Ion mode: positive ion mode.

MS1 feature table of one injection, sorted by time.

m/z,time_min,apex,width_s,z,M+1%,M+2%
574.533,16.14,3.7e1,2,-,-,-
553.548,16.14,3.4e1,4,-,-,-
577.553,16.15,3.1e1,7,-,-,-
656.622,16.15,2.5e1,9,-,-,-
569.577,16.15,2.2e1,4,-,-,-
597.617,16.15,2.1e1,4,-,-,-
365.112,16.15,2.0e1,5,-,-,-
143.959,16.16,4.1e1,4,-,-,-
616.591,16.16,3.6e1,6,-,-,-
671.638,16.16,3.1e1,3,-,-,-
539.546,16.16,2.9e1,3,-,-,-
633.616,16.16,2.1e1,4,-,-,-
314.279,16.16,1.4e1,8,-,-,-
606.607,16.17,5.9e1,14,1,53,-
510.505,16.17,3.7e1,11,-,-,-
644.617,16.17,3.4e1,3,-,-,-
672.651,16.17,3.2e1,3,-,-,-
182.967,16.17,3.0e1,8,-,-,-
623.642,16.17,2.8e1,4,-,-,-
600.549,16.17,2.8e1,8,-,-,-
141.983,16.17,2.3e1,3,-,-,-
583.607,16.17,2.1e1,5,-,-,-
700.671,16.17,1.9e1,5,-,-,-
103.961,16.17,1.9e1,5,-,-,-
284.915,16.17,1.6e1,7,-,-,-
143.964,16.18,4.9e1,14,-,-,-
554.562,16.18,4.5e1,6,-,-,-
311.320,16.18,4.4e1,6,-,-,-
674.658,16.18,3.2e1,5,-,-,-
339.354,16.18,3.1e1,5,-,-,-
406.335,16.18,2.6e1,4,-,-,-
112.088,16.18,2.4e1,13,-,-,-
512.519,16.18,2.4e1,4,-,-,-
224.200,16.18,1.2e1,3,-,-,-
537.515,16.19,3.7e1,5,-,-,-
228.204,16.19,2.4e1,4,-,-,-
692.713,16.19,1.8e1,4,-,-,-
573.512,16.19,1.7e1,7,-,-,-
199.189,16.19,1.2e1,5,-,-,-
634.622,16.19,4.5e1,3,-,-,-
630.588,16.19,3.4e1,8,-,-,-
556.578,16.19,2.9e1,7,-,-,-
586.542,16.19,2.4e1,8,-,-,-
714.680,16.19,1.2e1,8,-,-,-
578.568,16.20,5.8e1,7,-,-,-
662.657,16.20,3.4e1,4,-,-,-
619.603,16.20,2.9e1,6,-,-,-
532.492,16.20,2.1e1,2,-,-,-
647.621,16.20,2.1e1,5,-,-,-
139.990,16.21,4.7e1,4,-,-,-
636.643,16.21,4.4e1,5,-,-,-
182.194,16.21,2.8e1,12,-,-,-
561.509,16.21,2.3e1,3,-,-,-
684.648,16.21,1.9e1,3,-,-,-
629.599,16.21,1.6e1,5,-,-,-
604.586,16.22,5.8e1,23,-,-,-
664.666,16.22,3.4e1,7,-,-,-
607.593,16.22,3.2e1,6,-,-,-
313.277,16.22,2.4e1,3,-,-,-
649.652,16.22,2.3e1,5,-,-,-
630.600,16.23,4.0e1,6,-,-,-
638.658,16.23,3.7e1,7,-,-,-
646.630,16.23,3.7e1,6,-,-,-
650.656,16.23,3.6e1,5,-,-,-
581.587,16.23,3.5e1,5,-,-,-
567.564,16.23,3.2e1,8,-,-,-
365.106,16.23,2.1e1,7,-,-,-
223.998,16.23,1.9e1,8,-,-,-
670.618,16.23,1.8e1,8,-,-,-
602.560,16.24,3.8e1,5,-,-,-
526.532,16.24,3.2e1,4,-,-,-
534.498,16.24,3.1e1,11,-,-,-
651.666,16.24,2.7e1,11,-,-,-
575.516,16.24,2.4e1,6,-,-,-
689.685,16.24,1.7e1,6,-,-,-
545.486,16.24,1.6e1,3,-,-,-
562.532,16.24,4.4e1,5,-,-,-
605.585,16.24,3.2e1,5,-,-,-
691.697,16.24,1.7e1,3,-,-,-
215.127,16.24,1.7e1,5,-,-,-
511.498,16.24,1.7e1,5,-,-,-
100.014,16.24,1.3e1,3,-,-,-
478.441,16.24,1.1e1,5,-,-,-
136.023,16.25,3.4e1,13,-,-,-
563.544,16.25,2.9e1,4,-,-,-
512.524,16.25,2.8e1,8,-,-,-
672.639,16.25,2.5e1,10,-,-,-
597.606,16.25,2.0e1,6,-,-,-
484.477,16.25,1.5e1,3,-,-,-
170.100,16.25,1.5e1,10,-,-,-
628.196,16.26,4.7e1,3,-,-,-
508.270,16.26,1.3e1,4,-,-,-
716.724,16.26,1.3e1,6,-,-,-
568.585,16.27,5.3e1,11,-,-,-
595.608,16.27,3.2e1,11,-,-,-
560.521,16.27,2.6e1,13,-,-,-
569.599,16.27,1.8e1,6,-,-,-
514.544,16.27,1.4e1,3,-,-,-
648.640,16.28,4.8e1,10,-,-,-
582.598,16.28,4.7e1,14,-,-,-
